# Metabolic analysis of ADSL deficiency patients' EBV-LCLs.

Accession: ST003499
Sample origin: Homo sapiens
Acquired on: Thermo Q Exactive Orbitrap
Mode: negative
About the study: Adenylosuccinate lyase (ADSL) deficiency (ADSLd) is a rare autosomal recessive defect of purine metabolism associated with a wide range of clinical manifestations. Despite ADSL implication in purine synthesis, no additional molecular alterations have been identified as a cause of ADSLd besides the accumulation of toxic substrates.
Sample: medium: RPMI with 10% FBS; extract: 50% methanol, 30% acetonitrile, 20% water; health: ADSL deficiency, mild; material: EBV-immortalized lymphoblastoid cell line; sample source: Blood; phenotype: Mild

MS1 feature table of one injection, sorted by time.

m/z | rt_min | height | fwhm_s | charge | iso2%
222.765 | 11.50 | 8.5e4 | 23 | - | -
224.763 | 11.50 | 6.5e4 | 26 | - | -
371.066 | 11.50 | 5.4e4 | 14 | - | -
394.851 | 11.50 | 5.3e4 | 14 | - | -
140.966 | 11.50 | 4.9e4 | 15 | - | -
103.004 | 11.52 | 3.0e5 | 13 | - | -
487.101 | 11.52 | 2.1e5 | 9 | - | -
125.900 | 11.52 | 2.0e5 | 11 | - | -
294.904 | 11.52 | 1.6e5 | 20 | - | -
334.897 | 11.52 | 1.6e5 | 18 | - | -
146.966 | 11.52 | 1.5e5 | 16 | - | -
400.868 | 11.52 | 9.5e4 | 16 | - | -
268.925 | 11.52 | 9.4e4 | 15 | - | -
145.014 | 11.54 | 4.1e5 | 4 | - | -
227.202 | 11.54 | 1.1e5 | 81 | - | -
258.039 | 11.54 | 7.3e4 | 9 | - | -
345.011 | 11.54 | 7.3e4 | 10 | - | -
279.233 | 11.54 | 5.5e4 | 48 | - | -
208.098 | 11.54 | 5.1e4 | 56 | - | -
558.065 | 11.56 | 2.6e5 | 10 | 1 | -
163.061 | 11.56 | 1.5e5 | 81 | - | -
259.023 | 11.56 | 9.1e4 | 11 | - | -
219.142 | 11.56 | 6.3e4 | 35 | - | -
123.009 | 11.56 | 5.1e4 | 23 | - | -
103.040 | 11.59 | 2.1e5 | 161 | - | -
181.087 | 11.59 | 4.8e4 | 19 | - | -
129.092 | 11.61 | 6.0e5 | 30 | - | -
203.067 | 11.61 | 7.4e4 | 19 | - | -
269.103 | 11.61 | 5.8e4 | 34 | - | -
239.017 | 11.61 | 5.7e4 | 11 | - | -
239.035 | 11.61 | 5.4e4 | 5 | - | -
88.040 | 11.63 | 5.7e5 | 25 | - | -
87.009 | 11.63 | 4.0e5 | 8 | - | -
241.031 | 11.63 | 2.4e5 | 14 | - | -
177.040 | 11.63 | 1.3e5 | 57 | - | -
159.030 | 11.63 | 1.1e5 | 42 | - | -
144.030 | 11.63 | 6.4e4 | 16 | - | -
346.995 | 11.63 | 6.1e4 | 11 | - | -
269.088 | 11.63 | 4.8e4 | 8 | - | -
201.038 | 11.65 | 5.1e5 | 11 | - | -
225.062 | 11.65 | 4.0e5 | 10 | - | -
263.039 | 11.65 | 3.4e5 | 13 | - | -
168.991 | 11.65 | 3.0e5 | 10 | - | -
222.062 | 11.65 | 2.8e5 | 11 | - | -
125.900 | 11.65 | 2.5e5 | 8 | - | -
125.024 | 11.65 | 2.0e5 | 15 | - | -
239.023 | 11.65 | 1.8e5 | 14 | - | -
278.981 | 11.65 | 1.7e5 | 15 | - | -
245.028 | 11.65 | 1.5e5 | 10 | - | -
219.049 | 11.65 | 1.3e5 | 13 | - | -
285.021 | 11.65 | 1.2e5 | 9 | - | -
307.003 | 11.65 | 1.1e5 | 10 | - | -
205.072 | 11.65 | 9.1e4 | 91 | - | -
207.051 | 11.65 | 9.0e4 | 16 | - | -
313.045 | 11.65 | 8.1e4 | 8 | - | -
220.083 | 11.65 | 8.0e4 | 16 | - | -
317.000 | 11.65 | 7.9e4 | 10 | - | -
401.017 | 11.65 | 7.4e4 | 13 | - | -
140.986 | 11.65 | 6.8e4 | 51 | - | -
260.089 | 11.65 | 6.4e4 | 9 | - | -
228.049 | 11.65 | 6.1e4 | 9 | - | -
112.999 | 11.65 | 5.2e4 | 23 | - | -
258.982 | 11.67 | 5.7e5 | 18 | 1 | 106
417.189 | 11.67 | 4.2e5 | 11 | 1 | -
349.162 | 11.67 | 3.6e5 | 14 | 1 | -
235.014 | 11.67 | 1.3e5 | 9 | - | -
239.077 | 11.67 | 1.3e5 | 13 | - | -
257.034 | 11.67 | 9.1e4 | 16 | - | -
223.046 | 11.67 | 8.4e4 | 13 | - | -
207.087 | 11.67 | 7.3e4 | 24 | - | -
209.067 | 11.67 | 6.5e4 | 45 | - | -
221.067 | 11.67 | 6.4e4 | 28 | - | -
206.067 | 11.67 | 5.8e4 | 11 | - | -
325.126 | 11.67 | 5.7e4 | 9 | - | -
343.064 | 11.67 | 5.6e4 | 15 | - | -
209.082 | 11.67 | 5.3e4 | 23 | - | -
650.040 | 11.69 | 4.5e5 | 10 | 1 | -
392.566 | 11.69 | 4.0e5 | 6 | 2 | -
136.991 | 11.69 | 2.3e5 | 9 | - | -
141.019 | 11.69 | 1.4e5 | 16 | - | -
179.031 | 11.69 | 1.3e5 | 13 | - | -
628.558 | 11.69 | 9.8e4 | 9 | - | -
712.040 | 11.69 | 8.5e4 | 10 | - | -
494.048 | 11.69 | 7.4e4 | 9 | - | -
283.119 | 11.69 | 6.5e4 | 13 | - | -
149.046 | 11.69 | 6.3e4 | 39 | - | -
125.061 | 11.69 | 5.3e4 | 30 | - | -
210.029 | 11.71 | 5.2e5 | 9 | - | -
303.036 | 11.71 | 4.0e5 | 11 | 2 | -
199.007 | 11.71 | 1.6e5 | 30 | - | -
672.021 | 11.71 | 1.5e5 | 13 | - | -
639.048 | 11.71 | 1.4e5 | 9 | 2 | -
116.960 | 11.71 | 8.5e4 | 10 | - | -
411.090 | 11.71 | 6.9e4 | 19 | - | -
244.119 | 11.71 | 6.6e4 | 16 | - | -
661.031 | 11.71 | 5.7e4 | 6 | - | -
160.025 | 11.71 | 5.5e4 | 11 | - | -
139.007 | 11.71 | 4.7e4 | 19 | - | -
221.012 | 11.73 | 2.3e5 | 14 | - | -
125.900 | 11.73 | 2.2e5 | 5 | - | -
